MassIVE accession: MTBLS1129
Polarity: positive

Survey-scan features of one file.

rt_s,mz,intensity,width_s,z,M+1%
428,530.321,2.5e4,3,1,23
428,488.357,2.2e4,3,-,-
428,185.117,5.3e3,3,-,-
428,490.327,9.6e3,4,1,27
428,339.288,9.2e3,13,-,-
428,367.318,8.8e3,4,1,29
428,475.280,8.0e3,7,-,-
428,445.793,5.7e3,3,2,51
428,221.120,1.1e4,4,-,-
428,397.242,7.5e3,3,-,-
428,255.232,6.3e3,3,-,-
428,367.208,5.8e3,3,-,-
428,204.624,5.5e3,3,-,-
428,293.176,5.3e3,4,-,-
429,329.268,4.2e4,3,1,20
429,550.623,4.1e4,3,1,7
429,219.210,1.7e4,3,1,17
429,344.262,1.6e4,4,1,19
429,348.244,1.2e4,3,2,48
429,588.339,7.6e3,4,-,-
429,550.810,7.3e3,2,-,-
429,430.210,7.1e3,3,-,-
429,513.293,6.3e3,4,1,29
429,351.250,1.9e4,3,1,16
429,458.802,1.3e4,3,2,52
429,634.339,1.3e4,4,1,33
429,238.222,6.7e3,4,-,-
429,286.681,6.5e3,4,-,-
429,303.664,6.2e3,3,-,-
429,334.204,5.5e3,3,-,-
429,193.117,5.4e3,4,-,-
429,185.114,5.8e3,25,-,-
430,488.361,2.2e4,5,-,-
431,372.275,8.0e3,12,-,-
431,110.008,7.1e3,22,-,-
432,197.172,1.7e4,53,-,-
432,359.151,1.3e4,3,1,25
432,325.199,8.2e3,3,1,36
432,267.210,5.0e3,3,-,-
433,285.221,1.6e4,2,1,18
433,834.592,6.8e3,7,-,-
433,752.517,6.5e3,8,1,37
433,347.196,5.3e3,3,-,-
433,357.145,5.1e3,3,-,-
433,388.393,7.6e3,3,1,32
433,727.567,3.6e4,7,1,31
433,751.390,1.3e4,3,1,40
433,300.289,1.1e4,3,1,17
433,798.538,8.1e3,7,1,32
433,567.271,5.5e3,4,-,-
433,461.234,3.8e4,3,1,18
433,485.302,3.2e4,3,2,55
433,467.831,2.5e4,3,-,-
433,445.269,2.2e4,4,1,23
433,355.284,2.2e4,3,-,-
433,245.227,1.7e4,3,1,19
433,448.318,1.5e4,3,-,-
433,312.326,1.5e4,4,1,21
433,488.538,1.1e4,3,-,-
433,867.540,1.1e4,7,1,46
433,484.253,1.0e4,3,-,-
433,392.290,9.7e3,4,1,23
433,969.594,8.6e3,3,1,51
433,261.643,6.3e3,3,-,-
433,477.314,6.1e3,3,2,60
433,502.259,5.9e3,4,-,-
433,450.331,5.7e3,1,-,-
433,931.646,5.4e3,2,1,46
434,263.237,3.6e4,4,1,18
434,197.120,2.2e4,2,2,22
434,522.248,2.0e4,4,1,27
434,429.781,1.9e4,3,2,47
434,377.264,1.1e4,3,1,19
434,467.939,9.2e3,3,-,-
434,768.579,5.7e3,2,-,-
434,265.166,5.6e3,3,2,47
434,632.431,5.6e3,4,2,66
434,189.131,5.0e3,2,2,41
434,423.270,5.0e3,4,-,-
434,229.142,4.8e3,3,-,-
434,439.235,1.2e4,3,1,25
434,534.299,7.0e3,4,-,-
434,189.128,5.7e3,3,2,36
434,530.357,2.8e4,3,1,23
435,273.663,5.8e3,4,-,-
435,282.635,5.8e3,8,2,59
435,379.283,2.0e4,3,1,22
435,401.266,1.4e4,3,1,25
435,733.402,1.3e4,3,1,42
435,274.673,8.9e3,3,-,-
436,482.420,2.1e4,3,1,29
436,445.122,7.0e3,3,-,-
436,485.112,2.1e4,3,1,35
436,445.116,6.8e3,2,1,37
436,752.521,6.8e3,5,1,35
436,548.295,1.2e4,11,1,28
436,282.277,7.1e3,4,1,20
437,400.274,6.3e3,21,-,-
437,301.200,5.7e3,3,1,30
437,317.178,2.3e4,3,1,19
437,335.150,1.3e4,3,1,23
437,538.382,6.3e3,4,1,25
438,261.219,8.1e3,2,1,22
438,598.382,6.1e3,3,1,33
438,265.650,5.3e3,3,-,-
438,751.411,8.8e3,3,-,-
439,340.393,1.3e4,3,-,-
439,514.327,2.3e4,3,1,25
439,492.572,5.2e3,3,-,-
439,534.367,1.3e4,3,-,-
440,577.412,1.9e4,50,-,-
440,319.194,1.8e4,3,1,18
440,189.131,1.5e4,2,2,39
440,423.258,1.3e4,3,1,33
440,366.269,1.0e4,2,2,60
440,393.231,1.0e4,3,1,26
440,411.202,8.0e3,3,1,28
440,551.397,7.5e3,3,2,59
440,548.405,1.1e4,5,2,46
440,456.225,1.1e4,3,1,23
440,576.908,8.0e3,4,1,23
440,265.250,6.9e3,3,-,-
440,539.162,5.6e3,4,1,53
440,207.105,5.0e3,3,2,31
440,536.409,1.4e4,4,-,-
440,427.287,1.2e4,2,-,-
441,234.040,6.5e3,18,-,-
442,344.262,2.2e4,4,1,22
442,326.306,1.9e4,5,1,21
442,493.322,1.8e4,2,-,-
442,361.234,1.3e4,28,-,-
443,229.139,5.4e3,8,-,-
443,143.959,6.5e3,29,-,-
444,478.328,1.2e4,29,1,25
444,412.777,5.1e3,33,1,37
444,125.084,9.4e3,32,-,-
444,184.985,8.1e3,25,-,-
444,217.104,6.4e3,22,-,-
444,261.130,5.2e3,5,-,-
444,735.414,1.2e4,3,1,41
444,428.336,5.8e3,5,-,-
445,496.341,1.2e4,4,1,20
445,546.486,2.5e4,23,1,34
445,229.139,5.3e3,2,-,-
446,538.385,2.1e4,3,1,26
446,560.369,9.2e3,3,1,29
446,578.514,8.2e3,25,1,29
446,369.186,5.2e3,3,-,-
447,435.180,8.1e3,4,1,28
447,833.592,6.4e3,4,-,-
447,247.167,5.4e3,4,-,-
447,338.340,4.9e3,5,-,-
448,351.217,2.1e4,3,1,33
448,518.361,1.9e4,4,1,26
448,293.225,1.4e4,3,1,23
448,329.577,1.4e4,2,-,-
448,383.166,1.0e4,3,1,24
448,259.170,5.8e3,1,-,-
448,728.567,1.4e4,7,-,-
448,735.581,8.1e3,14,-,-
448,480.344,1.1e4,4,1,22
449,305.247,2.5e4,3,1,19
449,234.040,8.5e3,7,-,-
449,744.566,9.0e3,4,-,-
449,562.425,6.9e3,4,-,-
449,279.092,2.0e4,26,-,-
449,679.415,5.4e3,2,-,-
450,184.985,7.2e3,6,-,-
450,215.093,5.1e3,41,-,-
450,280.097,8.0e3,6,-,-
451,425.286,2.1e4,3,1,20
451,448.363,5.4e3,2,-,-
451,893.559,4.8e3,4,1,39
451,343.287,2.4e4,18,1,14
451,256.264,2.3e4,4,-,-
451,229.142,5.4e3,2,-,-
452,370.277,1.7e4,8,-,-
452,427.301,8.6e3,13,-,-
452,381.300,7.5e3,3,-,-
452,217.104,4.9e3,2,-,-
452,352.178,3.0e4,3,1,20
452,311.152,2.9e4,3,-,-
452,469.314,2.0e4,3,1,21
452,313.147,1.1e4,3,1,21
452,334.207,1.1e4,3,1,19
452,293.179,1.1e4,3,1,17
452,464.357,9.3e3,3,1,28
452,299.196,4.9e3,2,-,-
452,255.232,1.8e4,3,-,-
452,318.226,1.1e4,3,1,35
452,350.179,5.0e3,2,-,-
452,309.148,4.8e3,2,-,-
453,720.042,2.1e4,2,1,31
453,455.181,1.1e4,3,1,25
453,484.438,8.5e3,3,1,32
453,377.183,7.5e3,3,2,39
453,159.077,7.1e3,3,-,-
454,719.909,3.5e4,2,1,12
454,510.452,2.4e4,3,1,32
454,368.198,1.1e4,3,2,42
454,602.417,5.3e3,4,-,-
454,741.404,3.6e4,3,-,-
454,411.182,7.6e3,5,-,-
454,588.431,5.3e3,3,-,-
455,766.558,2.5e4,3,-,-
455,669.415,1.8e4,5,1,43
455,854.558,1.5e4,3,1,41
455,816.573,9.5e3,4,1,30
455,717.679,7.5e3,2,-,-
455,745.589,7.2e3,13,-,-
455,163.149,6.4e3,6,-,-
455,129.070,6.0e3,3,-,-
455,437.190,5.3e3,10,-,-
455,339.291,5.0e3,3,-,-
455,754.534,3.5e4,3,1,30
455,752.525,3.4e4,4,1,28
455,184.074,3.1e4,50,-,-
455,327.218,3.0e4,3,1,34
455,746.591,2.8e4,36,1,41
455,118.065,2.8e4,39,-,-
455,733.382,2.7e4,3,1,40
455,359.166,2.5e4,4,1,21
455,744.560,2.5e4,10,-,-
455,207.139,2.4e4,3,1,14
455,259.170,2.4e4,2,1,19
455,802.533,2.3e4,3,-,-
455,603.533,1.7e4,12,1,36
455,687.383,1.7e4,4,1,45
455,856.574,1.6e4,3,1,36
455,506.493,1.6e4,26,1,39
455,245.227,1.5e4,3,-,-
455,725.830,1.4e4,2,-,-
455,627.533,1.4e4,16,1,42
455,223.170,1.4e4,3,-,-
455,115.055,1.1e4,3,-,-
455,249.185,1.1e4,3,-,-
455,222.156,1.1e4,2,-,-
455,131.086,1.1e4,3,-,-
455,185.132,1.0e4,2,-,-
455,740.527,9.6e3,4,-,-
455,872.536,9.6e3,4,1,39
455,578.516,8.7e3,10,1,32
455,177.165,8.7e3,3,-,-
455,743.527,8.6e3,3,-,-
455,365.169,8.6e3,2,-,-
455,135.118,8.6e3,4,-,-
455,764.541,8.5e3,5,-,-
455,876.566,8.4e3,4,1,46
455,633.521,7.8e3,3,1,38
455,191.180,7.7e3,3,-,-
455,808.867,7.6e3,3,-,-
455,189.129,7.0e3,3,-,-
455,175.148,6.9e3,3,-,-
455,417.199,6.8e3,5,-,-
455,137.134,6.4e3,3,-,-
455,592.468,6.4e3,7,-,-
455,763.602,6.3e3,37,-,-
455,161.134,6.3e3,2,-,-
455,575.500,6.0e3,14,-,-
455,795.588,5.8e3,4,-,-
455,588.442,5.7e3,3,-,-
455,566.448,5.5e3,3,-,-
455,776.548,5.5e3,3,-,-
455,556.529,5.4e3,4,-,-
455,133.102,5.4e3,2,-,-
455,813.632,5.3e3,36,-,-
455,818.593,5.3e3,4,-,-
455,358.165,5.3e3,3,-,-
455,625.517,5.2e3,7,1,46
455,858.594,5.0e3,4,-,-
455,243.210,5.0e3,3,-,-
455,678.501,5.0e3,24,1,38
455,383.277,4.9e3,18,-,-
455,546.351,4.9e3,3,-,-
455,119.085,4.8e3,3,-,-
455,748.524,2.9e4,39,1,44
455,850.549,2.7e4,4,1,41
455,812.605,2.4e4,6,-,-
455,730.538,1.9e4,16,-,-
455,666.478,1.5e4,4,1,35
455,217.158,1.4e4,3,-,-
455,605.548,1.4e4,15,1,37
455,796.586,1.3e4,4,-,-
455,203.179,1.3e4,3,1,19
455,128.063,1.2e4,3,-,-
455,577.518,1.1e4,8,-,-
455,767.543,1.1e4,4,-,-
455,343.788,1.1e4,49,-,-
455,793.553,9.9e3,4,-,-
455,814.631,9.0e3,9,1,42
455,209.154,8.9e3,3,-,-
455,171.116,8.6e3,2,-,-
455,702.539,8.3e3,7,-,-
455,700.518,8.2e3,5,-,-
455,365.160,7.9e3,4,-,-
455,675.429,7.6e3,3,1,52
455,783.069,7.4e3,3,-,-
455,167.108,6.4e3,3,-,-
455,601.515,6.4e3,14,1,35
455,346.271,6.3e3,3,-,-
455,91.055,6.3e3,3,-,-
455,147.117,6.1e3,3,-,-
455,745.477,6.0e3,2,-,-
455,105.071,6.0e3,3,-,-
455,145.102,5.9e3,3,-,-
455,594.481,5.8e3,7,-,-
455,193.122,5.7e3,4,-,-
455,755.370,5.6e3,3,1,50
455,697.525,5.4e3,3,1,41
455,117.071,5.4e3,3,-,-
455,791.557,4.9e3,4,-,-
456,270.279,3.3e4,2,1,18
456,760.863,3.3e4,9,1,7
456,703.844,1.6e4,4,-,-
456,735.581,1.5e4,3,1,20
456,772.609,9.7e3,11,1,30
456,121.102,7.7e3,4,-,-
456,236.171,7.0e3,2,-,-
456,536.466,6.2e3,2,-,-
456,151.149,5.8e3,4,-,-
456,718.542,5.5e3,3,-,-
456,803.516,5.5e3,4,-,-
456,480.345,2.5e4,3,1,24
456,720.556,5.9e3,9,-,-
456,502.330,5.6e3,4,-,-
456,261.130,6.3e3,27,-,-
456,406.262,5.4e3,9,-,-
457,282.281,3.9e4,3,1,17
457,425.287,2.5e4,3,1,22
457,171.138,5.9e3,3,-,-
458,279.092,2.0e4,8,-,-
459,399.776,6.4e3,3,-,-
459,217.107,5.8e3,2,-,-
459,174.130,5.8e3,4,-,-
459,343.287,2.4e4,25,-,-
459,375.228,2.4e4,3,-,-
459,369.211,1.5e4,2,-,-
459,385.180,5.5e3,2,-,-
460,387.182,2.0e4,3,1,25
460,506.358,5.7e3,5,1,33
461,735.581,1.5e4,8,-,-
461,360.222,5.7e3,3,-,-
461,836.607,2.0e4,3,1,35
461,808.867,1.5e4,2,-,-
461,361.234,1.5e4,41,-,-
461,750.534,1.4e4,38,1,27
461,700.501,8.7e3,4,-,-
461,149.133,8.5e3,3,-,-
461,147.118,8.4e3,3,-,-
461,207.174,8.2e3,3,-,-
461,565.313,8.2e3,11,-,-
461,133.101,7.4e3,3,-,-
461,259.242,6.9e3,3,-,-
461,179.143,6.7e3,3,-,-
461,846.528,6.6e3,3,-,-
461,135.119,6.0e3,4,-,-
461,588.439,5.3e3,3,1,42
461,105.071,5.2e3,4,-,-
461,165.127,5.1e3,3,-,-
461,625.523,5.1e3,5,1,34
461,119.086,5.0e3,3,-,-
461,543.484,4.8e3,2,-,-
461,319.195,2.8e4,3,1,19
461,725.830,2.7e4,3,1,9
461,802.533,2.7e4,3,-,-
461,325.213,2.3e4,3,1,19
461,335.166,2.2e4,4,1,20
461,723.497,2.2e4,3,-,-
461,741.531,2.0e4,4,-,-
461,856.577,2.0e4,2,1,36
461,794.592,1.9e4,3,1,39
461,854.560,1.9e4,3,1,38
461,447.249,1.9e4,12,1,22
461,783.068,1.7e4,2,-,-
461,666.482,1.7e4,3,1,38
461,469.231,1.6e4,3,1,20
461,872.534,1.5e4,3,1,40
461,413.267,1.5e4,28,-,-
461,407.256,1.5e4,11,-,-
461,804.833,1.5e4,3,-,-
461,175.149,1.3e4,3,-,-
461,793.551,1.3e4,3,-,-
461,583.322,1.3e4,8,1,31
461,876.566,1.2e4,3,1,45
461,816.577,1.2e4,3,1,32
461,189.165,1.2e4,3,-,-
461,161.133,1.1e4,3,-,-
461,824.549,1.0e4,4,-,-
461,745.476,9.6e3,3,-,-
461,639.384,9.1e3,3,1,43
461,743.542,8.9e3,3,-,-
461,707.375,8.8e3,3,-,-
461,193.159,8.5e3,3,-,-
461,163.149,7.7e3,3,-,-
461,344.241,7.3e3,3,-,-
461,803.516,7.2e3,3,-,-
461,668.495,6.6e3,3,-,-
461,393.202,6.6e3,4,-,-
461,341.161,6.3e3,4,-,-
461,425.216,5.3e3,5,-,-
